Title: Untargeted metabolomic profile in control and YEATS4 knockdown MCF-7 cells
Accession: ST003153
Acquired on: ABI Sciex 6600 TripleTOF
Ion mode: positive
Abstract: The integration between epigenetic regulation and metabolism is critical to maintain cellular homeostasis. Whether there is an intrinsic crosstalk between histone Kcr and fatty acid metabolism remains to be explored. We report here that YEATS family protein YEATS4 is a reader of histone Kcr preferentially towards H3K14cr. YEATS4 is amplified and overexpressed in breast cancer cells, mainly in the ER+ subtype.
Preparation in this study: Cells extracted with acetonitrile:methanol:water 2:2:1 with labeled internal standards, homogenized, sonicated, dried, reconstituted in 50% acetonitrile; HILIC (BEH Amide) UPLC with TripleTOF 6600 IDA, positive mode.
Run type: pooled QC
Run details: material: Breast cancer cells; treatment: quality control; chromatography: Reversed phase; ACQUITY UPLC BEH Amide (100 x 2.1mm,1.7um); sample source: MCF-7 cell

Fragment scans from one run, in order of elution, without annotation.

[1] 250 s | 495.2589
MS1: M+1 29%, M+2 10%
m/z (Th)|INTENSITY
118.9655|4
120.0856|16
133.1012|4
144.0814|4
152.0376|4
153.1626|4
158.0907|8
165.1059|4
175.1222|12
180.8537|4
190.0955|8
197.1311|4
197.9528|4
206.2537|4
214.9682|8
226.1164|8
305.1717|38
322.2029|12
391.1101|16
433.1210|8
454.0911|8
495.2639|100

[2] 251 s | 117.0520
m/z (Th)|INTENSITY
42.0369|12
42.9042|5
43.0323|12
44.9844|6
46.9962|24
49.0028|6
53.0538|5
54.0380|41
56.9662|12
58.0661|12
59.0750|6
62.0097|6
66.0943|6
71.9519|12
72.9976|6
73.9964|24
85.0043|6
89.0234|24
90.0487|6
97.9789|6
102.0277|100
105.8776|6

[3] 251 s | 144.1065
m/z (Th)|INTENSITY
43.0166|13
44.0505|13
53.0354|6
54.0318|6
55.0510|6
56.0492|13
57.0606|13
57.9869|6
58.9799|19
60.9529|6
66.0349|6
69.0387|6
70.0666|6
74.0617|25
75.9457|19
84.0829|100
85.0911|47
89.0207|13
98.1014|13
102.0546|41
102.9724|13
144.1052|77

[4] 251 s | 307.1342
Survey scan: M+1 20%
m/z (Th)|INTENSITY
54.9843|3
81.0451|3
98.9775|58
113.0357|3
122.0744|100
144.0529|44
158.0873|5
164.0892|95
169.0845|3
174.0398|14
175.0480|11
214.9704|3
225.0148|5

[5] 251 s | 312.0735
m/z (Th)|INTENSITY
45.9605|5
56.9672|9
72.9640|5
83.9747|5
84.9654|5
86.0962|9
93.9672|5
98.9803|14
122.0728|14
124.0465|9
140.0447|9
152.0446|9
164.0838|23
170.0563|100
175.0498|9
180.9710|9
182.9958|9
188.0627|32
198.9825|33
211.0896|9
230.0879|9
312.0775|9

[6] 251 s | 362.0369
m/z (Th)|INTENSITY
47.9461|7
86.0962|7
99.9741|7
116.0771|7
138.8300|7
147.0164|7
170.0508|7
171.0547|27
172.9494|34
184.0811|14
184.9286|7
186.0100|7
190.0162|7
196.9498|7
205.1433|7
214.9622|100
216.0639|14
260.9661|14
269.9716|14
270.9770|41
302.1646|14
303.1573|14

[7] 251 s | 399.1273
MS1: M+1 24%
m/z (Th)|INTENSITY
59.0609|10
61.0418|10
102.0433|10
141.1062|10
155.0889|10
158.0519|19
174.9624|10
180.9578|10
182.9768|10
184.9497|10
205.0427|10
207.9974|10
210.0495|19
214.9663|10
256.9812|38
267.0722|19
268.0285|19
270.0363|19
286.0399|48
339.1170|19
341.1360|19
399.1250|100

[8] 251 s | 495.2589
m/z (Th)|INTENSITY
70.0678|16
115.0935|11
120.0872|21
132.1077|5
154.1784|5
158.0926|16
160.1063|5
175.1279|16
181.0202|5
188.9001|5
190.1015|21
194.2100|5
287.1629|11
305.1671|21
346.1484|11
391.1160|11
399.1166|16
433.1010|11
435.0540|11
453.2384|11
454.2293|11
495.2613|100

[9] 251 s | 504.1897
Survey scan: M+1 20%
m/z (Th)|INTENSITY
48.9320|5
89.0393|5
94.0326|5
100.9686|5
117.0588|5
120.0826|5
132.0980|5
168.8196|5
176.8039|5
177.1067|5
215.9297|5
219.1466|5
242.1303|10
256.2000|5
279.9170|5
286.0494|10
305.1671|5
321.9737|5
341.0244|10
362.0412|10
495.2581|15
504.1960|100

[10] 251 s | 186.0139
m/z (Th)|INTENSITY
40.9380|8
56.9662|34
58.0661|34
58.9810|8
59.9629|8
67.0299|8
68.0509|99
69.0387|17
71.0298|8
81.0363|8
84.0481|100
85.0004|34
96.0480|17
103.0081|17
112.0086|17
113.0043|34
114.0570|89
118.0874|8
123.0593|25
124.0043|8
130.0610|8
142.0509|25

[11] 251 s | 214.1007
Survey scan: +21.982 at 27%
m/z (Th)|INTENSITY
43.0553|31
55.0270|15
72.9136|15
77.0384|31
83.0001|100
83.9245|15
84.0456|31
86.0975|46
97.0713|15
98.9789|15
100.0331|15
101.0110|46
103.0166|31
108.0214|15
111.0098|31
112.0100|15
112.9192|15
114.0555|31
124.1029|31
125.0786|15
126.0266|46
168.0937|46

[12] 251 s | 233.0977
m/z (Th)|INTENSITY
56.9630|4
60.0805|4
71.0500|4
85.0315|100
85.9007|8
86.0336|40
86.9524|4
98.0833|4
98.9747|16
108.8819|4
116.0498|4
131.0244|4
140.8175|3
140.9276|3
141.9270|3
142.8611|4
145.0227|3
155.8073|4
170.0654|4
193.8674|4
205.1010|4
228.9850|4

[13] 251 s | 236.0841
m/z (Th)|INTENSITY
47.9821|20
52.8953|20
56.9641|20
74.9338|20
85.0211|20
86.1027|20
107.8739|20
108.0681|40
110.0892|20
124.0622|100
142.0845|20
148.1159|40
150.1306|20
151.1034|20
154.0772|80
158.0749|20
170.0196|20
172.0856|20
184.9458|20
190.0588|20
193.1382|20
194.9118|20

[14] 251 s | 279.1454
m/z (Th)|INTENSITY
57.0723|9
65.0428|2
98.9761|13
116.0695|3
136.0800|5
149.0272|100
201.0496|8

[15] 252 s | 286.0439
m/z (Th)|INTENSITY
56.9641|36
57.0702|18
65.9664|27
67.9813|98
72.9604|18
123.0437|18
144.9973|18
147.0164|49
149.0306|50
152.0672|18
154.9384|36
156.9531|27
172.9532|27
173.1029|18
174.0305|18
176.0497|27
184.9592|27
186.0292|59
190.0240|18
198.9647|18
204.0377|100
268.0239|27

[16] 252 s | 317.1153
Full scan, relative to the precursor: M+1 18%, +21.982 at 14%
m/z (Th)|INTENSITY
50.0353|20
56.9672|40
67.9732|20
71.0665|20
72.9604|20
82.9732|20
85.9906|20
98.9775|60
108.1456|40
113.9895|60
116.0741|20
118.0309|20
124.0058|20
142.0191|60
147.0846|60
152.0602|20
154.9401|40
158.0201|100
159.0837|20
186.0177|100
245.0893|40
256.9789|60

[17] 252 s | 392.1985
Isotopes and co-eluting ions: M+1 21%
m/z (Th)|INTENSITY
40.0197|20
48.0756|20
70.0654|60
98.9775|40
100.8910|20
108.8746|20
113.9925|20
116.0756|100
120.0857|60
136.0817|100
142.9317|20
149.0272|100
150.0342|20
158.0201|40
165.1169|20
170.0636|40
190.0608|40
209.9395|40
289.0665|40
304.0216|40
306.6763|40
338.0464|40

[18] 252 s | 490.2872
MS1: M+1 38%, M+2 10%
m/z (Th)|INTENSITY
49.0304|20
70.0796|20
91.8594|20
136.0817|20
136.9405|20
155.0871|80
177.0637|20
186.1078|20
196.0180|20
214.1614|20
221.0105|20
226.1695|40
237.1310|20
246.1289|20
254.1571|100
257.1547|20
294.3664|20
297.2331|20
325.2021|60
334.8448|20
359.0630|20
428.0065|40

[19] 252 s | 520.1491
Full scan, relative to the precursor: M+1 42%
m/z (Th)|INTENSITY
45.0278|10
94.8753|10
99.0334|10
110.0258|10
133.0900|21
166.0935|10
171.1135|10
172.7887|21
174.8602|10
204.0076|10
205.2339|10
231.0204|10
245.1531|10
246.8151|10
250.7607|10
254.1571|10
311.0182|10
362.0251|21
389.0426|31
448.1306|41
463.4439|21
520.1427|100

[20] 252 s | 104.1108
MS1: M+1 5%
m/z (Th)|INTENSITY
44.0514|28
45.0372|33
58.0682|68
59.0750|5
60.0838|100
104.1093|8

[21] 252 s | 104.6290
m/z (Th)|INTENSITY
44.0505|22
45.0344|32
46.0377|13
58.0672|77
59.0696|30
60.0827|100
61.0858|46

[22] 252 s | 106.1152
m/z (Th)|INTENSITY
41.0388|5
43.0350|5
43.9153|4
44.0495|21
45.0617|10
46.0377|15
47.0386|26
52.0341|4
54.8999|4
56.0503|4
57.0734|10
58.0672|35
58.8872|4
59.0685|26
59.9053|4
60.0816|100
61.0869|33
62.0872|10
84.9887|5
91.0557|5
96.9024|5
106.1179|21

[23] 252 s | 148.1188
m/z (Th)|INTENSITY
41.9122|6
42.0150|7
44.0467|7
44.9024|6
45.0334|85
46.0396|6
46.9798|7
48.0084|6
51.9652|6
55.0155|6
55.8936|6
57.0691|6
58.0661|13
60.0827|100
64.9329|7
85.0924|7
89.0406|20
105.1213|6
116.1256|7
130.0930|7
133.8726|7
143.0611|7

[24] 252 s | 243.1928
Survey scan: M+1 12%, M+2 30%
m/z (Th)|INTENSITY
60.0827|4
104.1108|100

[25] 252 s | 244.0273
m/z (Th)|INTENSITY
60.0816|3
83.0001|2
101.0110|4
104.1093|100
105.1126|31

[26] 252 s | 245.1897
m/z (Th)|INTENSITY
60.0816|5
104.1108|100
105.1126|2

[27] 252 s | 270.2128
m/z (Th)|INTENSITY
60.0816|2
104.1108|100

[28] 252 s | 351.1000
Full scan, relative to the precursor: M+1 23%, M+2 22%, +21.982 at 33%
m/z (Th)|INTENSITY
83.9528|5
86.9144|5
104.1108|100
109.8844|10
112.0532|5
113.9910|10
123.0016|5
140.0414|5
158.0219|10
170.0563|5
186.0119|15
202.0812|5
204.0377|15
204.9743|5
230.0410|5
233.0799|5
239.7852|5
243.0891|5
252.0644|5
260.2515|5
263.9465|5
337.1452|10

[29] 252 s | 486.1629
m/z (Th)|INTENSITY
151.8766|25
154.8685|25
214.9581|25
217.0794|25
223.9978|25
248.1571|25
271.8777|25
283.0435|50
296.0084|25
301.0639|25
309.0560|25
314.2138|25
321.1573|50
327.0751|50
328.0442|100
355.1194|50
383.8240|25
384.9565|50
385.1606|50
395.0811|25
399.2936|25
414.1387|50

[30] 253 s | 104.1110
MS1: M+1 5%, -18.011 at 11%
m/z (Th)|INTENSITY
44.0523|35
45.0372|27
58.0682|68
59.0760|6
60.0838|100
104.1108|9

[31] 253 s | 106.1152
m/z (Th)|INTENSITY
44.0505|11
45.0570|12
47.0396|4
58.0661|92
59.0760|5
60.0827|100
61.0836|3
104.1093|14
106.1135|3

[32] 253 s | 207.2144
m/z (Th)|INTENSITY
60.0816|5
104.1093|100

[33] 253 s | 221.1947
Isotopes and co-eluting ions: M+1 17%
m/z (Th)|INTENSITY
60.0816|4
104.1108|100

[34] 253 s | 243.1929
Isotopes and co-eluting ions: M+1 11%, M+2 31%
m/z (Th)|INTENSITY
60.0827|4
104.1108|100

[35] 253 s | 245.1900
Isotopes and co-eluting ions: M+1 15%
m/z (Th)|INTENSITY
60.0816|5
104.1108|100

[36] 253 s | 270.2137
m/z (Th)|INTENSITY
60.0816|2
104.1108|100
170.0526|2

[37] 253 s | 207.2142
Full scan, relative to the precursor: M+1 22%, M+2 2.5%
m/z (Th)|INTENSITY
60.0827|5
104.1122|100

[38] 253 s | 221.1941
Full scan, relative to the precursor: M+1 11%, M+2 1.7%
m/z (Th)|INTENSITY
60.0827|4
104.1107|100

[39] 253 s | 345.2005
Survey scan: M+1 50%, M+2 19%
m/z (Th)|INTENSITY
60.0805|3
104.1093|100
214.0997|8
285.1754|4

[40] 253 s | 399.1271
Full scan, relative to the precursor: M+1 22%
m/z (Th)|INTENSITY
78.9111|5
82.9975|5
86.0962|5
124.0497|5
129.0532|10
134.8924|5
140.1512|5
146.0433|5
148.0816|5
153.0827|10
184.9516|10
208.0440|10
214.1039|50
250.0980|10
256.9722|10
268.0262|16
285.1754|16
286.0399|32
313.1385|10
342.0633|10
358.0705|10
399.1251|100

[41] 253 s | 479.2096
m/z (Th)|INTENSITY
85.0730|3
104.1122|3
140.9226|3
144.0461|3
149.1885|3
154.0946|3
188.0781|3
189.0720|3
200.0048|3
201.2449|3
215.1559|3
219.1363|3
246.0297|3
251.2885|3
264.9429|3
268.0101|3
273.8696|3
285.1636|3
313.1410|7
399.1223|10
438.0491|7
479.2083|100

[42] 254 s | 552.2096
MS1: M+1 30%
m/z (Th)|INTENSITY
75.0494|5
117.8554|5
140.0714|5
151.8316|5
160.1401|5
186.8985|5
233.2430|5
239.8134|5
246.7599|5
252.0510|5
265.1694|5
265.7533|10
273.9859|5
284.0848|5
289.7886|5
293.2078|5
295.7400|5
449.2113|10
470.2153|16
479.2206|10
479.7130|10
552.2061|100

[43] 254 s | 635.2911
m/z (Th)|INTENSITY
70.0972|9
78.9086|9
176.0759|9
182.0654|9
251.1927|9
251.7164|9
280.8277|9
345.1190|9
353.2389|9
378.7855|9
384.1572|9
414.1587|9
417.1385|9
423.7143|9
427.8554|9
444.1441|9
470.2061|9
487.1722|9
502.9314|9
504.0478|9
504.1898|100
552.2159|35

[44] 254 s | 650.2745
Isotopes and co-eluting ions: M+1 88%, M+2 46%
m/z (Th)|INTENSITY
138.0165|25
147.0727|25
149.0821|25
156.8211|25
170.8636|25
176.0665|25
185.9966|25
196.8946|25
200.7807|25
210.0577|25
224.1009|25
236.0437|25
236.8995|25
357.1217|50
372.0570|50
399.1363|50
411.1440|75
429.1412|75
459.1728|50
504.1898|100
519.1752|75
620.2870|75

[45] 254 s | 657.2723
m/z (Th)|INTENSITY
79.9142|5
104.0892|5
108.9435|5
109.8623|5
130.0594|5
136.1571|5
148.8231|5
153.1123|5
189.1957|5
195.8882|5
215.1395|5
259.2413|5
278.1469|5
284.2506|5
284.7911|5
288.1068|5
310.8844|5
320.1280|5
411.1269|11
470.1970|11
620.2835|11
657.2731|100

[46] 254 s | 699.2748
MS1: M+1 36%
m/z (Th)|INTENSITY
167.9188|5
169.8932|5
176.0740|5
177.1647|5
190.9317|5
200.9818|5
211.8151|5
221.2530|5
228.2243|5
230.8923|5
233.2923|5
244.2232|5
277.9407|5
280.8936|10
283.7177|5
292.9600|5
294.2049|5
296.1026|5
319.1505|5
333.8374|5
657.2911|10
699.2789|100

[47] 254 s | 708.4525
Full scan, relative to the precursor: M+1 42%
m/z (Th)|INTENSITY
162.9355|14
176.0721|27
191.0774|14
195.8724|14
199.0361|14
219.8608|14
220.8518|14
231.9827|14
282.9087|14
284.0871|14
288.7393|14
321.0011|14
325.6635|14
327.0751|14
476.3668|27
532.0565|27
562.3646|54
579.4121|100
623.2867|27
633.4219|27
699.2529|41
708.4435|68

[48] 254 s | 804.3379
m/z (Th)|INTENSITY
154.8597|6
178.9293|6
214.0977|6
236.0869|6
254.7736|6
277.0932|6
278.2313|6
296.9933|6
297.8100|6
306.1646|6
327.1997|6
330.7019|6
335.1277|6
336.6964|6
464.1158|6
481.1145|6
488.7213|6
496.2689|6
579.3817|12
708.4473|18
749.8376|12
804.3276|100

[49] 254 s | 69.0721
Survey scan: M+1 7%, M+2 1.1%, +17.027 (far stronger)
m/z (Th)|INTENSITY
40.0055|86
40.4208|100
41.0415|100
42.0351|86
43.0489|86
52.0554|86
53.0057|100
53.9843|100
54.3297|86
55.8736|86
56.6146|86
57.2646|86
57.4179|86
58.1486|86
58.3986|86
59.2230|86
60.4274|86
61.4466|86
61.6770|86
61.8825|86
62.6877|86
63.3370|86

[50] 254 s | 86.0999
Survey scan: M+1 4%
m/z (Th)|INTENSITY
41.0397|53
42.0342|51
43.0443|3
44.0505|100
56.0513|94
57.0596|56
70.0678|17
71.0760|4
86.0988|2

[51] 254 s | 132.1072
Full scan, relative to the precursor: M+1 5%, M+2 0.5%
m/z (Th)|INTENSITY
41.0406|49
42.0351|2
43.0553|4
44.0514|100
45.0353|3
56.0513|7
57.0596|14
58.0672|4
69.0726|66
86.0988|69

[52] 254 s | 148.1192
m/z (Th)|INTENSITY
41.0406|3
44.0514|11
45.0334|8
55.0552|3
56.0523|10
57.0585|23
58.0682|10
60.0827|6
69.0714|100
70.0666|3
73.0660|3
86.0988|88

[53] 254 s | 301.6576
m/z (Th)|INTENSITY
56.9672|25
65.9687|4
72.9616|14
83.9786|14
86.0988|18
87.1006|7
98.9747|7
124.0497|11
133.1078|7
140.0398|11
141.0444|7
142.0577|7
153.0253|18
154.0266|7
161.0448|7
170.0563|100
171.0566|22
179.0609|7
184.0925|7
188.0627|11
226.0068|7
256.0381|7

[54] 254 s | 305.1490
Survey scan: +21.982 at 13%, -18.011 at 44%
m/z (Th)|INTENSITY
56.9641|20
60.9628|20
72.9640|20
86.0975|40
87.9684|20
98.9817|40
111.0187|20
124.0137|20
140.0448|20
142.0158|20
144.0343|20
146.9926|20
153.0966|20
154.0283|20
156.0653|40
157.0218|20
160.0459|40
170.0563|80
171.0676|20
174.0509|60
204.0417|100
222.0543|40

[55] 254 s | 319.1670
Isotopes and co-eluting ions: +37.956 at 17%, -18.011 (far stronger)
m/z (Th)|INTENSITY
56.9683|20
86.1001|20
104.1107|20
125.0252|20
128.0160|10
131.0196|10
132.9798|10
140.0098|10
144.0343|29
146.9193|20
160.9967|20
170.0544|100
174.0453|20
188.0608|20
215.0467|20
216.0577|20
217.0442|49
221.0210|39
256.0831|20
259.0739|20
284.1250|20
301.1492|39

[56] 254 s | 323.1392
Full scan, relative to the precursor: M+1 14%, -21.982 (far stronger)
m/z (Th)|INTENSITY
44.0365|20
56.9662|20
68.9453|20
86.1001|80
98.9789|40
104.0075|20
104.9268|20
118.0920|20
120.0842|20
143.9854|20
162.0630|60
163.0449|40
168.0153|20
170.0581|40
172.0598|20
174.0268|20
176.0106|20
224.9811|20
238.2447|20
240.9945|100
250.1536|20
323.1398|40

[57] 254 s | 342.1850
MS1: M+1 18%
m/z (Th)|INTENSITY
56.9662|6
83.9786|4
86.0975|3
124.0481|4
140.0448|4
153.0271|14
170.0544|100
188.0646|10
255.1484|3
283.1404|4
284.1250|8
301.1565|53
319.1707|4

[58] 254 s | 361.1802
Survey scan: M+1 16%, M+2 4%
m/z (Th)|INTENSITY
55.9829|3
56.9651|11
72.9628|3
83.9786|3
86.0962|4
98.9775|50
111.0142|3
116.0074|9
124.0481|3
140.0414|9
152.0412|4
153.0288|19
170.0526|100
171.0363|3
187.0753|3
188.0627|10
230.0772|44
283.1475|4
284.1250|16
301.1590|94
319.1681|9
320.1280|15

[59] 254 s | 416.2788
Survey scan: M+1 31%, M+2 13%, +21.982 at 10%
m/z (Th)|INTENSITY
86.1014|4
98.9803|4
129.0564|4
170.0544|6
230.0858|6
239.1740|3
267.1618|11
268.1551|3
285.1754|100
301.1565|8
303.1891|10

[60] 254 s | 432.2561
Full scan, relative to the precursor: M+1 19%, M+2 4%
m/z (Th)|INTENSITY
56.9662|3
86.0975|7
132.1060|11
170.0544|9
284.1345|3
285.1778|12
301.1541|100
303.1817|3
319.1681|7
337.1297|3

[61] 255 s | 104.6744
m/z (Th)|INTENSITY
43.0211|3
44.0513|35
45.0362|41
46.0376|28
58.0671|62
59.0705|80
60.0837|74
60.9046|3
61.0868|100
72.0782|3

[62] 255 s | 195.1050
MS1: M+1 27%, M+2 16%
m/z (Th)|INTENSITY
49.9805|20
54.9477|20
57.0690|20
58.0703|40
68.9674|20
70.9397|20
79.0508|20
82.0425|20
84.9990|20
85.8836|20
86.1052|20
92.0169|20
94.0775|20
103.0607|20
104.0575|60
113.0027|40
120.0886|20
121.0825|100
123.0030|20
124.0667|20
142.0792|20
172.9880|20

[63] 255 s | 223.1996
m/z (Th)|INTENSITY
43.0193|3
45.0343|5
59.0727|3
60.0804|10
61.0846|3
74.0967|3
83.0013|3
98.9802|16
99.9810|5
104.1106|100
105.1110|87
106.1148|80
136.0799|3
